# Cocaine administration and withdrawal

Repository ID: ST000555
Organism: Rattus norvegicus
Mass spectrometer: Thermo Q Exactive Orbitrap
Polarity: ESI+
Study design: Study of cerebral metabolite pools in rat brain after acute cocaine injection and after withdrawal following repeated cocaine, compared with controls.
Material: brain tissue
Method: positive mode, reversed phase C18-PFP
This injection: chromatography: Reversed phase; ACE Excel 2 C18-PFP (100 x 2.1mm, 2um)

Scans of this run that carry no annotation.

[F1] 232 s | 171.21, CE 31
<pre>
72.13=112
89.07=999
90.09=18
97.14=13
124.11=15
125.10=60
135.15=28
143.18=16
152.09=94
153.07=96
</pre>

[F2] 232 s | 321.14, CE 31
<pre>
244.05=127
261.11=45
262.10=240
263.09=27
275.11=129
279.03=267
280.16=25
302.41=69
303.05=999
304.07=240
</pre>

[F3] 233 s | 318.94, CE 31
<pre>
167.14=183
259.98=89
272.18=560
273.20=123
277.14=427
278.05=77
286.14=114
300.09=999
301.18=251
302.22=99
</pre>

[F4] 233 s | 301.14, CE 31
<pre>
133.15=485
134.15=999
135.08=16
270.18=15
271.17=85
</pre>

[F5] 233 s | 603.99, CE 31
<pre>
271.13=19
272.19=50
273.40=24
301.07=386
302.04=999
303.12=522
304.15=47
585.39=15
586.53=17
592.20=18
</pre>

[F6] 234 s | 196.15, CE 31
<pre>
149.41=67
150.10=999
163.30=22
163.99=117
</pre>

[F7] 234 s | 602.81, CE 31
<pre>
301.05=394
302.15=602
433.39=999
434.36=618
528.62=324
571.50=507
583.21=518
584.26=419
585.38=532
592.93=358
</pre>

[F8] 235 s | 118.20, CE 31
<pre>
72.11=999
100.09=15
</pre>

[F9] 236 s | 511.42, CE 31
<pre>
229.56=131
251.62=149
273.54=174
295.42=145
317.44=74
458.93=111
480.87=138
493.74=100
494.36=999
502.67=87
</pre>

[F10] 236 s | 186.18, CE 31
<pre>
110.09=531
123.25=195
139.17=116
140.16=152
151.03=131
157.08=171
167.06=680
168.30=477
169.06=999
170.09=124
</pre>

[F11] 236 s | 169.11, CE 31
<pre>
107.21=29
109.13=25
123.21=61
133.26=18
137.01=125
140.31=16
141.14=128
150.09=940
151.13=999
152.12=24
</pre>

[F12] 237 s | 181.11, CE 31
<pre>
132.16=26
133.15=627
134.14=999
135.10=216
149.08=228
152.06=22
160.99=26
162.04=50
163.09=70
164.06=16
</pre>

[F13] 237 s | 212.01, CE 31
<pre>
149.06=573
166.07=277
167.04=225
177.15=237
178.99=325
180.02=177
183.10=301
193.11=967
193.95=999
195.11=386
</pre>

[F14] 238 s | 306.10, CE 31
<pre>
146.05=34
201.14=51
203.23=22
228.19=62
242.14=47
244.18=12
260.11=102
270.10=26
288.13=999
289.16=75
</pre>

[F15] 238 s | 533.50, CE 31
<pre>
221.09=90
229.54=132
243.11=65
251.57=165
273.46=157
295.62=139
317.45=87
480.72=116
502.71=139
516.26=999
</pre>

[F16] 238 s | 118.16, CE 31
<pre>
72.11=999
100.14=16
</pre>

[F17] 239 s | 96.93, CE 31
<pre>
55.15=362
67.04=65
69.13=887
79.17=999
97.20=78
</pre>

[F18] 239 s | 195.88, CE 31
<pre>
134.19=44
135.17=39
149.15=42
150.12=165
151.09=53
154.22=38
163.23=352
163.99=999
177.09=117
178.09=113
</pre>

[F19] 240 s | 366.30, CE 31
<pre>
231.20=15
246.25=18
264.23=88
265.27=17
292.28=46
293.25=68
305.26=44
320.30=999
321.29=193
322.32=64
</pre>

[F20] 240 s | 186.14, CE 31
<pre>
83.18=109
110.11=587
123.14=254
139.14=129
151.14=133
154.11=118
157.15=162
167.07=839
168.24=511
169.03=999
</pre>

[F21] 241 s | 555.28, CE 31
<pre>
221.12=160
229.48=184
251.71=214
273.57=242
295.41=176
317.43=108
493.92=132
502.82=206
524.87=192
538.30=999
</pre>

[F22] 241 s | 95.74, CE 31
<pre>
63.08=45
67.15=999
68.20=177
69.23=127
80.97=27
</pre>

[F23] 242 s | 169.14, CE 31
<pre>
107.20=32
109.11=24
123.14=68
125.11=10
136.98=169
140.14=13
141.12=158
150.08=829
151.09=999
152.17=26
</pre>

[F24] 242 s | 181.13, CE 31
<pre>
132.37=47
133.14=543
134.15=999
135.11=229
148.98=424
152.08=29
160.96=25
162.04=42
163.08=111
164.18=22
</pre>

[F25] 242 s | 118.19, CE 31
<pre>
72.11=999
91.12=19
100.07=18
</pre>

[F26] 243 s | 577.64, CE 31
<pre>
221.15=180
229.64=126
251.51=246
265.00=98
273.73=186
295.49=136
317.52=106
524.94=195
546.83=198
560.31=999
</pre>

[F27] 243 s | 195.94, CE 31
<pre>
134.15=35
135.15=24
150.15=39
151.12=26
154.18=23
163.29=154
164.01=999
177.09=56
178.08=55
179.05=29
</pre>

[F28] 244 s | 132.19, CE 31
<pre>
86.11=999
114.05=13
</pre>

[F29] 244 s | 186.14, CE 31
<pre>
110.11=701
123.17=208
139.10=170
151.13=133
153.03=125
154.00=121
157.10=206
167.07=999
168.30=613
169.05=913
</pre>

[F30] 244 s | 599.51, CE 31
<pre>
221.14=245
229.55=157
243.14=130
251.71=230
273.57=258
295.79=125
546.89=284
568.86=248
581.73=151
582.35=999
</pre>

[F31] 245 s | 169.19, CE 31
<pre>
107.12=33
109.22=24
123.14=77
136.99=165
140.26=15
141.13=138
150.09=779
151.10=999
152.10=22
</pre>

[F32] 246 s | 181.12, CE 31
<pre>
132.11=30
133.15=619
134.15=999
135.11=216
148.97=296
152.16=18
160.94=24
162.05=55
163.12=87
164.15=15
</pre>

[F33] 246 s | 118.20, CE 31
<pre>
72.11=999
91.15=19
100.15=16
</pre>

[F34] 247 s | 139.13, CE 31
<pre>
69.05=999
81.07=18
83.02=111
93.10=26
95.08=68
97.10=48
107.04=41
111.20=23
121.10=452
139.16=55
</pre>

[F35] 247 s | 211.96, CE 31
<pre>
119.22=57
149.12=42
151.18=47
160.19=31
175.10=34
179.06=55
183.16=30
193.11=186
194.11=95
195.08=999
</pre>

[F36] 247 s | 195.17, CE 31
<pre>
133.32=88
134.13=999
135.12=274
</pre>

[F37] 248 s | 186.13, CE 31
<pre>
110.07=732
123.19=171
139.19=167
140.14=122
153.01=117
157.18=209
167.07=999
168.23=491
169.05=769
170.08=134
</pre>

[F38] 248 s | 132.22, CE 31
<pre>
86.14=999
104.09=11
114.14=13
</pre>

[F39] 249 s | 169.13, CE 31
<pre>
107.24=33
109.10=28
123.17=96
125.17=16
136.99=235
140.26=20
141.21=160
150.14=859
151.10=999
152.07=20
</pre>

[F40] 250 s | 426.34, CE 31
<pre>
306.23=26
324.22=91
325.23=16
352.24=25
353.34=15
365.37=41
380.30=999
381.31=241
382.29=153
383.35=34
</pre>

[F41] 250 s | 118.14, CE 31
<pre>
72.13=999
100.08=13
</pre>

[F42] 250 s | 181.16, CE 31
<pre>
133.06=586
134.12=999
135.11=226
136.10=13
148.98=353
152.14=24
160.92=25
162.00=50
163.05=69
164.15=19
</pre>

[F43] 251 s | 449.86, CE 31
<pre>
156.20=27
386.36=43
402.99=19
404.31=526
405.43=25
406.48=96
431.27=38
432.34=102
433.25=45
438.30=999
</pre>

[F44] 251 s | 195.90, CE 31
<pre>
134.15=218
135.15=124
151.12=42
154.19=31
163.34=120
164.00=999
167.18=43
177.08=76
178.10=87
179.13=30
</pre>

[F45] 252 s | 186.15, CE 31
<pre>
110.11=673
123.19=234
139.11=155
151.17=133
153.07=229
155.10=198
157.11=187
167.05=969
168.22=469
169.02=999
</pre>

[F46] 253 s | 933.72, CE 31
<pre>
538.13=306
637.10=550
707.20=218
719.35=165
738.60=667
795.15=148
833.53=155
858.88=843
864.51=999
865.14=539
</pre>

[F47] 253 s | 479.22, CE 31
<pre>
221.02=15
229.59=18
251.58=17
273.47=16
291.22=20
305.88=19
320.66=25
335.29=17
349.73=16
467.64=999
</pre>

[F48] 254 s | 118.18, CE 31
<pre>
72.11=999
100.00=12
</pre>

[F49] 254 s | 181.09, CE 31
<pre>
132.18=35
133.16=620
134.13=999
135.11=196
149.05=323
152.14=20
160.90=24
161.99=52
163.08=70
164.04=19
</pre>

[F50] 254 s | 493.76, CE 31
<pre>
221.13=27
251.71=32
273.63=23
305.76=35
309.22=23
320.37=32
335.13=35
475.34=24
476.26=29
482.28=999
</pre>

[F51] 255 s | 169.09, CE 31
<pre>
107.09=40
109.21=28
123.14=94
126.17=15
136.93=260
140.08=16
141.12=166
150.11=881
151.10=999
152.19=25
</pre>

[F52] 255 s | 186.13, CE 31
<pre>
86.19=304
110.12=733
112.11=152
123.11=178
149.09=153
153.15=163
157.08=186
167.08=999
168.25=570
169.08=933
</pre>

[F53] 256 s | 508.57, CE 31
<pre>
229.62=24
243.08=25
251.63=30
273.49=32
305.88=35
320.42=32
335.13=36
349.69=39
488.04=25
497.00=999
</pre>

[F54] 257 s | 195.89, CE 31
<pre>
134.17=54
135.14=33
149.13=23
151.16=35
154.19=30
163.87=999
167.14=32
177.05=77
178.06=79
179.06=25
</pre>

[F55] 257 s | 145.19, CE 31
<pre>
85.08=999
86.09=70
98.10=37
99.06=125
100.18=18
101.06=67
103.21=55
126.16=37
127.07=864
128.05=20
</pre>

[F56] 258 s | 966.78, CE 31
<pre>
501.41=41
558.00=54
826.46=95
882.81=216
883.50=209
885.03=120
916.79=191
922.63=999
934.48=72
935.80=38
</pre>

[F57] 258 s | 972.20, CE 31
<pre>
878.27=188
903.68=220
907.00=999
927.41=391
928.41=240
939.23=251
952.85=616
953.60=190
954.40=321
958.98=274
</pre>

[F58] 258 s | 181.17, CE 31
<pre>
95.11=107
107.15=139
121.10=111
133.15=414
134.16=656
135.12=999
139.13=111
145.11=135
148.96=249
163.13=774
</pre>

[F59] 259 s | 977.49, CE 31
<pre>
863.72=448
894.24=444
925.71=754
932.01=923
933.06=999
934.35=524
943.65=700
947.99=473
961.71=585
963.13=824
</pre>

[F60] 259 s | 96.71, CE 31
<pre>
55.10=231
67.14=75
68.19=28
69.14=856
79.15=999
96.34=41
</pre>

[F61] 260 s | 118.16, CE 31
<pre>
57.18=15
72.11=999
85.23=12
100.04=17
</pre>

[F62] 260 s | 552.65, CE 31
<pre>
221.20=61
251.57=100
273.72=76
295.60=56
305.90=61
320.52=79
335.14=72
517.41=63
532.05=61
541.06=999
</pre>

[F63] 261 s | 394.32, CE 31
<pre>
173.09=190
208.08=214
257.09=188
274.15=227
292.16=251
302.13=155
320.14=92
331.19=150
348.23=999
349.26=211
</pre>

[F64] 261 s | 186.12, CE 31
<pre>
110.10=752
123.12=246
139.08=171
151.06=143
153.08=163
157.05=205
167.05=932
168.27=674
169.05=999
170.02=149
</pre>

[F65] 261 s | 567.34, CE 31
<pre>
221.24=77
229.63=88
251.60=85
273.69=78
305.81=72
320.52=70
364.47=61
532.07=72
546.74=108
555.70=999
</pre>

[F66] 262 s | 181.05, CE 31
<pre>
132.30=42
133.17=619
134.16=999
135.12=242
149.00=327
152.17=20
153.20=22
160.95=22
162.07=54
163.12=134
</pre>

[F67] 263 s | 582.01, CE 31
<pre>
221.09=93
251.72=111
273.45=92
295.39=123
305.83=77
320.62=79
335.07=111
546.74=122
561.51=92
570.36=999
</pre>

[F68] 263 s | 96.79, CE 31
<pre>
55.18=614
57.07=30
67.13=108
69.04=846
79.05=999
97.07=63
</pre>

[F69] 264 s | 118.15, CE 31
<pre>
57.14=15
72.10=999
85.07=21
100.19=13
</pre>

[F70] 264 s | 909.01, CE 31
<pre>
507.19=81
542.37=83
790.75=328
821.49=62
827.39=119
841.83=95
859.02=221
863.71=130
864.92=999
889.69=168
</pre>

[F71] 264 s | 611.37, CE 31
<pre>
221.04=137
243.19=151
251.46=185
273.50=161
295.60=155
320.45=155
349.75=154
576.06=170
590.84=259
599.70=999
</pre>

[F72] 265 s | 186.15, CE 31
<pre>
110.09=742
123.10=174
139.08=215
140.17=180
151.16=142
153.01=122
157.17=180
167.10=941
168.08=377
169.04=999
</pre>

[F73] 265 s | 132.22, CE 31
<pre>
86.13=999
114.04=12
</pre>

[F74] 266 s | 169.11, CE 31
<pre>
107.16=41
109.20=37
123.08=107
125.04=24
137.01=392
140.26=29
141.13=223
150.17=886
151.09=999
152.02=39
</pre>

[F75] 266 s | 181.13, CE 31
<pre>
132.16=31
133.13=595
134.16=999
135.11=271
136.10=22
148.94=376
152.09=27
161.07=22
162.01=44
163.09=97
</pre>

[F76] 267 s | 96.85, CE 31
<pre>
53.17=11
55.13=999
66.96=23
69.15=803
79.11=939
</pre>

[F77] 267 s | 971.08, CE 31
<pre>
501.29=66
557.85=85
833.33=72
881.33=87
889.78=556
890.42=209
921.23=296
927.16=999
928.18=98
934.46=86
</pre>

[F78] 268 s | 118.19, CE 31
<pre>
72.11=999
85.10=11
100.08=20
</pre>

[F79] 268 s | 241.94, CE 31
<pre>
225.14=999
</pre>

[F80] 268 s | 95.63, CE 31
<pre>
67.07=999
68.20=207
78.20=44
81.16=111
</pre>

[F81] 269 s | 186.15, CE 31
<pre>
110.13=719
123.17=260
139.18=158
151.19=130
154.09=491
157.03=179
167.08=999
168.23=487
169.03=919
170.07=118
</pre>

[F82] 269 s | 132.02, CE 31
<pre>
86.12=999
103.08=13
104.10=14
113.06=22
114.13=15
</pre>

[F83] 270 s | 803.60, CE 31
<pre>
542.37=587
716.21=552
758.39=469
783.03=999
784.21=743
785.64=464
787.01=539
788.20=652
789.16=743
794.40=768
</pre>

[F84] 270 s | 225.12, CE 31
<pre>
119.12=62
133.16=999
134.20=72
161.14=430
162.14=43
165.05=101
174.15=218
189.05=55
207.09=568
208.18=57
</pre>

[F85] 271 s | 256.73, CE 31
<pre>
210.00=310
211.05=461
213.05=234
223.99=439
225.07=623
226.93=340
227.98=279
229.04=332
238.22=679
239.12=999
</pre>

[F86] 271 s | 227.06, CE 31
<pre>
133.16=770
134.16=999
161.13=257
162.14=535
166.19=104
174.16=140
175.13=243
190.12=75
208.05=672
209.08=865
</pre>

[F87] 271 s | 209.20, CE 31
<pre>
133.23=79
134.15=999
135.10=178
</pre>

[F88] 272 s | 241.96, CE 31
<pre>
209.10=13
210.10=24
223.12=29
225.10=999
</pre>

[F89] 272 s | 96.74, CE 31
<pre>
55.19=999
64.06=18
67.11=126
69.16=926
79.16=795
</pre>

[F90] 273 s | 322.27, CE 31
<pre>
152.10=90
161.12=50
193.12=125
259.19=217
263.23=43
276.21=999
277.22=206
278.20=166
304.40=43
305.16=97
</pre>

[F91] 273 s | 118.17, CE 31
<pre>
72.10=999
100.07=16
</pre>

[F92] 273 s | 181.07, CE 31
<pre>
132.17=37
133.16=609
134.16=999
135.13=229
138.21=20
148.99=253
152.19=24
161.00=24
162.03=49
163.11=103
</pre>

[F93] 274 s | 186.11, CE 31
<pre>
110.15=699
123.23=180
139.12=167
140.12=122
149.15=128
153.08=165
157.01=192
167.07=999
168.28=456
169.08=732
</pre>

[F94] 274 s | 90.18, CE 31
<pre>
57.16=25
58.31=20
59.22=18
60.77=76
61.98=505
72.11=999
73.24=73
</pre>

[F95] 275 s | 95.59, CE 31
<pre>
55.24=76
62.97=82
67.07=999
79.10=218
95.40=82
</pre>

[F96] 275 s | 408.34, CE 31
<pre>
173.10=265
253.18=85
288.21=151
306.22=398
307.32=81
316.20=149
334.22=96
345.22=93
362.28=999
363.32=199
</pre>

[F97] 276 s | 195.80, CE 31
<pre>
149.14=185
150.22=174
151.05=999
153.20=172
154.17=229
163.05=622
164.03=844
167.03=208
176.99=393
178.08=431
</pre>

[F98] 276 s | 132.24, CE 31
<pre>
86.13=999
89.09=10
104.09=14
114.06=19
115.15=10
</pre>

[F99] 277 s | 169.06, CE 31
<pre>
107.19=43
109.20=42
123.17=116
136.12=38
137.07=544
140.16=32
141.14=291
150.13=923
151.12=999
152.15=38
</pre>

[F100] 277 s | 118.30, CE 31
<pre>
72.12=999
100.12=21
</pre>

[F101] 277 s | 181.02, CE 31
<pre>
132.35=34
133.19=572
134.14=999
135.11=222
148.95=192
152.19=18
153.07=21
160.91=27
162.00=51
163.09=74
</pre>

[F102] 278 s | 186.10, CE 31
<pre>
110.11=741
123.16=208
126.19=118
139.14=171
149.19=111
153.10=136
157.15=187
167.07=999
168.22=424
169.01=755
</pre>

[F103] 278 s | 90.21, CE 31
<pre>
52.06=20
58.12=18
59.14=38
59.92=13
61.44=225
62.20=329
72.06=999
73.22=37
90.10=16
</pre>

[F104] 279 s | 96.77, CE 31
<pre>
55.07=751
67.19=121
67.86=23
69.19=999
79.17=716
</pre>

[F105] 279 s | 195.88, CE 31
<pre>
149.14=31
150.21=24
151.07=141
154.11=29
163.31=238
163.96=999
167.08=35
177.05=98
178.04=93
179.12=32
</pre>

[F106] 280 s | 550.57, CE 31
<pre>
338.99=261
369.28=267
444.32=299
494.21=441
503.20=337
506.22=429
513.58=464
521.26=278
523.04=451
531.43=999
</pre>

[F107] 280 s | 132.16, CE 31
<pre>
86.18=999
89.07=10
104.14=12
113.03=11
114.04=13
</pre>

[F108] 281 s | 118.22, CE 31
<pre>
72.11=999
100.17=20
</pre>

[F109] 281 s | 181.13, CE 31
<pre>
132.18=32
133.15=587
134.14=999
135.12=269
136.11=20
148.94=180
153.13=28
161.00=24
162.01=42
163.08=85
</pre>

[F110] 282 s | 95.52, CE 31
<pre>
67.09=999
68.20=641
77.17=50
79.20=79
95.28=274
</pre>

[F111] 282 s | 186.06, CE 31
<pre>
110.11=588
123.13=132
126.11=115
139.11=155
149.06=97
153.10=99
157.13=160
167.08=999
168.27=434
169.06=518
</pre>

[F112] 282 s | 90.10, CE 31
<pre>
57.16=24
58.31=42
60.58=27
61.43=181
62.22=259
72.04=999
72.99=16
90.13=15
</pre>

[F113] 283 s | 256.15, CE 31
<pre>
239.14=999
</pre>

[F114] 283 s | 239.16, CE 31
<pre>
133.15=248
134.15=30
147.13=999
148.20=149
175.15=914
176.24=169
179.06=35
188.09=66
221.10=214
222.16=38
</pre>

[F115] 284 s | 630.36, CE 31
<pre>
340.39=543
350.80=608
356.48=719
366.95=999
369.67=533
393.55=495
432.99=748
460.92=789
461.93=728
597.71=607
</pre>

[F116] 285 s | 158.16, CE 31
<pre>
57.16=30
74.18=10
102.11=999
103.18=46
116.10=55
158.24=28
</pre>

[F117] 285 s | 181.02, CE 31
<pre>
132.09=39
133.15=656
134.14=999
135.09=213
148.95=266
152.05=21
160.94=27
162.08=54
163.10=95
164.20=14
</pre>

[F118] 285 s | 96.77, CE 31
<pre>
55.18=955
57.22=48
67.06=68
68.14=45
69.09=991
69.71=34
78.54=69
79.23=999
97.09=169
</pre>
